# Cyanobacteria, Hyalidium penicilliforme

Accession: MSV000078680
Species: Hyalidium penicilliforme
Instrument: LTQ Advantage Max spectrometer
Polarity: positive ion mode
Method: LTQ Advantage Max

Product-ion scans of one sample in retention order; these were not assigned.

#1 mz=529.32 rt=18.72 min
strong (>30%): 409.30 449.32
medium (5-30%): 410.23 450.32 461.18 482.99

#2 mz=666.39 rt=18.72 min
strong (>30%): 516.16 588.15 589.13 648.25
medium (5-30%): 574.22 590.32 602.33 606.27 610.33 649.20

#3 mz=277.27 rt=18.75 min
strong (>30%): 121.01 134.92 149.00 160.96 162.93 175.09 207.09 221.01 241.13 259.09

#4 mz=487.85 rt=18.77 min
strong (>30%): 451.03 469.15
medium (5-30%): 276.33 324.27 334.28 372.32 433.26 442.59 461.27 473.29

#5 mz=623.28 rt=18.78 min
strong (>30%): 546.20 547.19 605.21
medium (5-30%): 497.04 545.51 559.25 561.22 563.28 564.20 606.19

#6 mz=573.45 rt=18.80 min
strong (>30%): 453.33 493.34
medium (5-30%): 239.03 454.42 494.31
weak (<5%): 469.31 485.31

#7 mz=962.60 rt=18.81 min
strong (>30%): 828.35 861.39 862.27 944.38
medium (5-30%): 801.26 802.43 827.35 842.38 863.20 943.47

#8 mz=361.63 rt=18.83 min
strong (>30%): 344.14
medium (5-30%): 163.14 191.11 273.13
weak (<5%): 149.05 329.33

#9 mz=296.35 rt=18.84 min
strong (>30%): 278.06
medium (5-30%): 155.88 178.95 179.86 186.06 187.96 211.73 224.13 238.10 260.20

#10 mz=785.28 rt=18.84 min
strong (>30%): 409.11 490.99 508.99 525.57 526.19 559.13 753.39
medium (5-30%): 493.21 507.39 524.76

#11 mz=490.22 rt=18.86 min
strong (>30%): 333.42 422.67 461.27 471.84 473.00 476.09 481.21
medium (5-30%): 454.03 457.15 463.40

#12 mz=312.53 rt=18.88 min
strong (>30%): 194.05 230.07
medium (5-30%): 99.93 177.05 231.15 276.12

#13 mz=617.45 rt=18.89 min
strong (>30%): 497.34 537.35
medium (5-30%): 239.13 498.37 538.43

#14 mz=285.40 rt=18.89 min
strong (>30%): 267.07
medium (5-30%): 170.94 175.06 185.06 197.09 211.10 213.06 225.06 227.24 257.17

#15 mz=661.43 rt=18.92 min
strong (>30%): 541.38 581.30
medium (5-30%): 542.42 582.47
weak (<5%): 239.12 265.02

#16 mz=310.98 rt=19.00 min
strong (>30%): 279.10
medium (5-30%): 165.36 183.14 198.11 243.19 255.06 261.24 275.21 289.40 293.19

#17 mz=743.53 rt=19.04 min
strong (>30%): 396.13 589.24
medium (5-30%): 381.15 590.29 663.63 683.35 684.26 711.44 725.06 726.04

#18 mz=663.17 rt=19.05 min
strong (>30%): 487.14 542.51 618.37 644.19 645.38
medium (5-30%): 541.18 543.53 604.37 605.81 634.65

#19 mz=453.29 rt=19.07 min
strong (>30%): 221.03 319.06
medium (5-30%): 435.08

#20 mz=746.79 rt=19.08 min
strong (>30%): 715.37 727.78 728.63 736.81
medium (5-30%): 329.74 592.30 607.34 703.44 714.24 729.67

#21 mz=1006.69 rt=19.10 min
strong (>30%): 646.52 906.30 970.19 976.57 987.90 988.93
medium (5-30%): 539.34 706.24 728.18 908.34

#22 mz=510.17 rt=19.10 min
strong (>30%): 184.04 378.90 481.38 487.76 491.42 492.38 493.42 495.39 500.46
medium (5-30%): 441.21

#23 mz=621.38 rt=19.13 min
strong (>30%): 544.10 545.14 603.20
medium (5-30%): 543.36 557.21 558.21 559.23 561.32 562.17 604.32

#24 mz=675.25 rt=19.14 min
strong (>30%): 557.26 643.12
medium (5-30%): 588.21 615.25 657.32
weak (<5%): 647.25

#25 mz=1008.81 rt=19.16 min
strong (>30%): 891.43 959.54 976.45 981.42 989.43 990.27 991.24
medium (5-30%): 718.22 774.09 872.07

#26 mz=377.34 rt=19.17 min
strong (>30%): 359.16 377.03
medium (5-30%): 165.09 177.12 234.99 248.98 263.13 341.30 362.29 363.09

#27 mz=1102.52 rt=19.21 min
strong (>30%): 522.21 902.32 977.44
medium (5-30%): 523.25 690.43 756.40 903.43 978.52 1005.39 1006.41

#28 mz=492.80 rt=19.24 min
strong (>30%): 475.32
medium (5-30%): 252.95 341.17 388.21 393.24 394.34 461.22 474.64 478.06
weak (<5%): 300.42

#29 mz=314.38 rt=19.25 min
strong (>30%): 110.82
medium (5-30%): 94.88 111.85 168.02 204.03

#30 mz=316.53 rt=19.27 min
strong (>30%): 110.83
medium (5-30%): 111.82 167.98 206.06
weak (<5%): 94.92

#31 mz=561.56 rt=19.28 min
strong (>30%): 515.08 543.27 552.65 561.42
medium (5-30%): 349.25 465.17 517.08 544.47 545.23
weak (<5%): 451.90

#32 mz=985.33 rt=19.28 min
strong (>30%): 659.37 660.38 706.23 707.16 729.24 823.33 967.25
medium (5-30%): 689.16 724.28 910.58

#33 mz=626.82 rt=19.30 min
strong (>30%): 590.10 608.22 609.30
medium (5-30%): 548.63 567.08 580.40 582.35 591.24 594.12
weak (<5%): 549.51

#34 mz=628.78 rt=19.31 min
strong (>30%): 610.22 611.34 618.87 619.74
medium (5-30%): 419.33 536.38 569.07 592.26 596.48 597.27

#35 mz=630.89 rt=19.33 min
strong (>30%): 402.12 486.13 571.25 586.35 599.38 612.45 613.42 621.43
medium (5-30%): 566.94 585.15

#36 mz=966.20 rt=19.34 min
strong (>30%): 687.17 710.67 820.95 921.64 930.40 933.18 947.27 948.52
medium (5-30%): 655.15 688.71

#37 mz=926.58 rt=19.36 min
strong (>30%): 647.20 648.30 868.88 889.35 891.73 893.22 907.56
medium (5-30%): 825.60 867.21 887.27

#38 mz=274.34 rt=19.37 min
strong (>30%): 196.08 232.07 238.13
medium (5-30%): 80.84 94.90 96.89 108.86 122.88 137.02 179.05

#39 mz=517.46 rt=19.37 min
strong (>30%): 319.19 457.29 517.34
medium (5-30%): 199.01 341.32 357.19 458.60 473.42 489.26 497.04

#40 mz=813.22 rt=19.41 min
strong (>30%): 587.40
medium (5-30%): 257.18 313.20 331.11 349.19 539.12 569.36 575.09 586.76 795.39

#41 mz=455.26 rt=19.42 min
strong (>30%): 221.00 222.00 223.11 321.12 427.28 436.94
medium (5-30%): 319.12 320.12 440.31 455.21

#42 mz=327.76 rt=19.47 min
strong (>30%): 186.08 291.88
medium (5-30%): 118.90 141.16 145.64 172.10 172.88 221.05 309.38 310.45

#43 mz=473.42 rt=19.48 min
strong (>30%): 445.43 455.37 473.34
medium (5-30%): 190.03 431.38 441.34 444.54 453.54 454.21 459.37

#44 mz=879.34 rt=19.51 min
strong (>30%): 451.15 705.26
medium (5-30%): 531.28 706.38

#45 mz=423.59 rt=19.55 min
strong (>30%): 386.82
medium (5-30%): 195.83 365.10 376.22 387.81 390.21 391.51 392.22 406.19 408.18

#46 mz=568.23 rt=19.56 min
strong (>30%): 476.16
medium (5-30%): 209.05 273.38 283.19 297.08 535.44 537.20 549.37 550.35
weak (<5%): 197.07

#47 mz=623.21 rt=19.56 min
strong (>30%): 497.10 519.18 536.23 545.21 563.09 579.34 605.13
medium (5-30%): 544.55 546.20 604.32

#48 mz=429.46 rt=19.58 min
strong (>30%): 411.20 414.33 429.26
medium (5-30%): 158.81 340.34 347.43 393.51 398.91 400.46 415.38

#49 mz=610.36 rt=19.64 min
strong (>30%): 592.18
medium (5-30%): 532.32 560.26 578.28 593.14
weak (<5%): 566.33

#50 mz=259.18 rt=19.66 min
strong (>30%): 158.93 171.12 175.01 241.10
medium (5-30%): 118.91 185.00 201.15 203.03 215.22 217.05

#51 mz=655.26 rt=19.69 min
strong (>30%): 605.12 623.14 637.03
weak (<5%): 591.13

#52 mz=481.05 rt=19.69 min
strong (>30%): 221.11 319.06 467.44 481.27
medium (5-30%): 393.32 430.67 453.40 454.40 462.29 463.32

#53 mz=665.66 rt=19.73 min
strong (>30%): 487.41 488.40 489.23 607.23 647.21 648.24
medium (5-30%): 535.11 590.25 606.39 633.13

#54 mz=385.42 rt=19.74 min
strong (>30%): 385.24
medium (5-30%): 370.19 371.22
weak (<5%): 344.00 357.28 358.13 359.28 368.20 369.06 383.45

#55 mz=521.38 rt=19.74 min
strong (>30%): 478.38 503.12
medium (5-30%): 236.22 341.10 421.09 476.64 477.49 493.33 494.30 504.46

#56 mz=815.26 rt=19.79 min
strong (>30%): 589.15
medium (5-30%): 259.06 313.14 539.15 559.29 571.31 796.37 797.30
weak (<5%): 241.19 577.27

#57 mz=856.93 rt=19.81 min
strong (>30%): 628.26 820.92 838.35 839.37
medium (5-30%): 475.36 586.44 629.56 787.96 797.57 824.38

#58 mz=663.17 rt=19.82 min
strong (>30%): 487.19 644.36
medium (5-30%): 561.27 563.85 580.20 590.33 591.48 626.35 645.46
weak (<5%): 594.43

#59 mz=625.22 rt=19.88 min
strong (>30%): 538.28 565.28 581.21 607.17
medium (5-30%): 521.25 537.58 566.18

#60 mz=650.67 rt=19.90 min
strong (>30%): 488.17 492.28 493.22 523.23 550.29 576.50 632.36 633.30
medium (5-30%): 574.28 619.42

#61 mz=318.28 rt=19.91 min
strong (>30%): 196.10 197.07 198.08 234.30 235.18 236.19
medium (5-30%): 94.80 99.86 108.87 280.13

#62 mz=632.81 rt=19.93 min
strong (>30%): 558.47 569.19 589.06 596.11 601.40 605.19 614.13 615.20
medium (5-30%): 551.41 565.26

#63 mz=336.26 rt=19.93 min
strong (>30%): 336.19
medium (5-30%): 310.99 321.23
weak (<5%): 250.21 322.03

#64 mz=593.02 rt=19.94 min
strong (>30%): 574.28 575.37
medium (5-30%): 352.03 532.21 533.52 547.32 549.18 560.31 561.42 565.45

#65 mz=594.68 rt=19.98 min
strong (>30%): 576.25
medium (5-30%): 352.45 353.21 354.28 519.14 534.36 535.31 549.32 551.25 577.41

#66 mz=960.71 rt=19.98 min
strong (>30%): 507.31 584.39 664.20 705.40 808.24 827.72 861.35 916.18
medium (5-30%): 857.39 943.85

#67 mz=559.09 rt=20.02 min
strong (>30%): 241.20 441.95 499.28 515.27
medium (5-30%): 255.62 291.28 432.88 441.26 477.50 490.91

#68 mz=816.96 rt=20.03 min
strong (>30%): 590.00 591.33 798.15 799.10
medium (5-30%): 259.11 313.09 314.24 539.23 540.11 780.38

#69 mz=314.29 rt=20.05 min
strong (>30%): 196.08 232.12
medium (5-30%): 108.92 122.99 197.06 278.15
weak (<5%): 99.74

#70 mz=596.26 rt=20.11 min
strong (>30%): 340.33 501.36 577.17
medium (5-30%): 283.33 311.25 312.39 502.24 519.49 551.33 578.20

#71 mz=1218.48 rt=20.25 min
strong (>30%): 609.35
medium (5-30%): 408.94 591.32 636.27 729.06 1103.53 1175.49 1185.44 1199.09 1199.79

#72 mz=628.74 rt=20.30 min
strong (>30%): 497.42 498.28
medium (5-30%): 314.38 371.15 372.26 373.19 499.34 610.36 611.23

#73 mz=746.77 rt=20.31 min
strong (>30%): 552.07 625.17 631.09 714.09 728.26 729.29
medium (5-30%): 553.02 605.15 609.69 667.09

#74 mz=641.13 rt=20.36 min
strong (>30%): 549.16 563.27 581.26 622.13 623.23
medium (5-30%): 221.09 377.17 483.13 545.26 608.22

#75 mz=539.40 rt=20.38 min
strong (>30%): 477.30 495.25 510.27 521.25
medium (5-30%): 451.22 466.29 478.39 496.44 503.30 522.31

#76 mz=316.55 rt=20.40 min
strong (>30%): 196.10 233.99
medium (5-30%): 108.93 197.15 235.11 278.14
weak (<5%): 99.93 122.96

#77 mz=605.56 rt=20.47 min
strong (>30%): 501.32 502.27 529.19 530.34 545.25 546.22 559.20 561.26
medium (5-30%): 527.23 562.24

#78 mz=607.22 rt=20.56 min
strong (>30%): 547.25
medium (5-30%): 548.28 588.24 589.19
weak (<5%): 531.34 575.15

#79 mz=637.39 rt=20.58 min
strong (>30%): 546.12
medium (5-30%): 547.23 559.25 560.31 573.24 577.27 578.26 605.13 606.26 619.37

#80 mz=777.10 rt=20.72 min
strong (>30%): 497.23 498.26 520.25
medium (5-30%): 499.39 519.15 521.35 614.50 758.23 759.40

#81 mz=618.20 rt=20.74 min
strong (>30%): 543.09 545.17 557.36 560.14 586.93 599.80 600.50
medium (5-30%): 481.47 558.32 559.18

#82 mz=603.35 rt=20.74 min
strong (>30%): 499.32 500.32 515.31 527.26 528.25 543.22 557.25 558.39 559.28 560.26

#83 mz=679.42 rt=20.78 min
strong (>30%): 588.17 589.15 619.19
medium (5-30%): 573.09 587.52 601.24 615.43 620.25 629.09 647.06

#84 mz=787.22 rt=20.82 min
strong (>30%): 551.10 561.38
medium (5-30%): 559.06 560.40 577.11 754.48

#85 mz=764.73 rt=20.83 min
strong (>30%): 482.26 747.26
medium (5-30%): 381.30 500.26 501.52 623.36 696.89 705.63 706.34 746.12

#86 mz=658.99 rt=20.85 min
strong (>30%): 498.33 558.23 641.18
medium (5-30%): 383.18 553.56 594.22 597.95 616.17 623.14 640.32

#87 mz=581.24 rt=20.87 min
strong (>30%): 411.19 563.21
medium (5-30%): 251.05 277.16 326.17 329.24 355.23 383.33 507.25 521.32

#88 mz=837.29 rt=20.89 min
strong (>30%): 611.27
medium (5-30%): 373.23 579.28 581.22 599.08

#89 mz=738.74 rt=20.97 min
strong (>30%): 475.26 720.36 721.38
medium (5-30%): 210.81 424.27 457.21 662.01 701.58 702.80 703.78
